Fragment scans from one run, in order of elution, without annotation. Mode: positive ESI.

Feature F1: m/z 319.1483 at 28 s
| m/z | rel. int. |
|---|---|
| 86.0947 | 34 |
| 90.0399 | 13 |
| 121.0627 | 41 |
| 132.1004 | 100 |
| 133.0579 | 14 |
| 138.0908 | 19 |
| 171.1090 | 20 |
| 173.1291 | 13 |
| 176.0375 | 14 |
| 178.0065 | 14 |
| 179.0719 | 17 |
| 191.1024 | 13 |
| 193.0671 | 13 |
| 196.9750 | 16 |

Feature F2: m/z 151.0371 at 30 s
| m/z | rel. int. |
|---|---|
| 90.9736 | 6 |
| 95.0474 | 7 |
| 96.0495 | 8 |
| 105.0403 | 6 |
| 107.0470 | 4 |
| 122.0222 | 7 |
| 123.0434 | 55 |
| 129.0260 | 7 |
| 132.0058 | 8 |
| 132.0421 | 6 |
| 136.0501 | 9 |
| 151.0363 | 100 |

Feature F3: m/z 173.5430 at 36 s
| m/z | rel. int. |
|---|---|
| 84.9591 | 5 |
| 85.0259 | 5 |
| 97.0286 | 7 |
| 128.0263 | 24 |
| 133.0175 | 5 |
| 133.9743 | 5 |
| 140.0189 | 8 |
| 141.9486 | 5 |
| 142.9832 | 6 |
| 148.0372 | 20 |
| 150.0101 | 12 |
| 153.0202 | 9 |
| 162.0386 | 9 |
| 171.0410 | 100 |

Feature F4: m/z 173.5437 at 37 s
| m/z | rel. int. |
|---|---|
| 84.9591 | 6 |
| 96.1195 | 6 |
| 125.9820 | 9 |
| 128.0380 | 6 |
| 129.0114 | 6 |
| 132.0252 | 6 |
| 133.0328 | 11 |
| 138.0047 | 9 |
| 142.0757 | 11 |
| 146.0343 | 7 |
| 150.0165 | 24 |
| 159.9666 | 6 |
| 162.0351 | 42 |
| 171.0410 | 100 |

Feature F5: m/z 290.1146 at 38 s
| m/z | rel. int. |
|---|---|
| 127.0355 | 7 |
| 128.0686 | 8 |
| 141.0115 | 22 |
| 185.0350 | 4 |
| 185.0606 | 12 |
| 200.0841 | 100 |
| 201.0902 | 14 |
| 202.0946 | 6 |
| 203.0497 | 14 |
| 205.0273 | 3 |
| 244.0723 | 15 |
| 245.0748 | 4 |
| 246.1268 | 14 |
| 290.1139 | 84 |

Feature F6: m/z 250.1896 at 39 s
| m/z | rel. int. |
|---|---|
| 97.0300 | 5 |
| 105.0291 | 6 |
| 162.0344 | 5 |
| 162.0893 | 66 |
| 162.1202 | 4 |
| 179.1192 | 9 |
| 191.0578 | 5 |
| 201.0210 | 6 |
| 230.0507 | 6 |
| 232.0332 | 5 |
| 233.1658 | 23 |
| 234.0354 | 5 |
| 234.9480 | 11 |
| 250.1924 | 100 |

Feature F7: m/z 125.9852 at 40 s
| m/z | rel. int. |
|---|---|
| 84.9583 | 100 |
| 102.9677 | 10 |
| 105.0325 | 7 |
| 125.9845 | 8 |

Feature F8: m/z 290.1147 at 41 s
| m/z | rel. int. |
|---|---|
| 141.0099 | 23 |
| 143.0272 | 3 |
| 185.0597 | 7 |
| 200.0837 | 100 |
| 201.0895 | 11 |
| 202.0810 | 3 |
| 244.0743 | 20 |
| 246.1277 | 8 |
| 274.0915 | 9 |
| 290.1156 | 77 |

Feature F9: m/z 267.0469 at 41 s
| m/z | rel. int. |
|---|---|
| 84.9603 | 9 |
| 116.9852 | 6 |
| 149.0182 | 7 |
| 152.0206 | 10 |
| 152.0537 | 31 |
| 153.0556 | 7 |
| 198.9516 | 12 |
| 202.0651 | 7 |
| 216.9650 | 6 |
| 221.9206 | 7 |
| 226.9905 | 6 |
| 240.0528 | 7 |
| 250.9150 | 7 |
| 267.0443 | 100 |

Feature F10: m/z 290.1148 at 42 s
| m/z | rel. int. |
|---|---|
| 82.0314 | 4 |
| 141.0119 | 16 |
| 157.0082 | 4 |
| 167.9961 | 4 |
| 185.0411 | 4 |
| 185.0601 | 14 |
| 191.1104 | 4 |
| 200.0836 | 100 |
| 201.0917 | 8 |
| 202.0863 | 14 |
| 244.0742 | 16 |
| 246.1220 | 13 |
| 274.0900 | 14 |
| 290.1162 | 90 |

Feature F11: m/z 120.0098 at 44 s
| m/z | rel. int. |
|---|---|
| 84.9570 | 9 |
| 96.9934 | 16 |
| 102.0100 | 11 |
| 103.9106 | 5 |
| 115.0099 | 18 |
| 120.0090 | 100 |

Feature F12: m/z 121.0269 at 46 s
| m/z | rel. int. |
|---|---|
| 88.0215 | 15 |
| 93.0685 | 5 |
| 96.9937 | 63 |
| 102.0441 | 8 |
| 103.0235 | 8 |
| 103.0531 | 57 |
| 111.0376 | 11 |
| 121.0273 | 100 |

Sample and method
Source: Citrus sinensis
Acquired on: maXis 4G
Preparation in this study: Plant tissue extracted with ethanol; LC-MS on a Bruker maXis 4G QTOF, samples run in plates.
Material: Leaf
Strain: Temple
Genotype: rootstock: Cleopatra Mandarin
Hlb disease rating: 3
Title: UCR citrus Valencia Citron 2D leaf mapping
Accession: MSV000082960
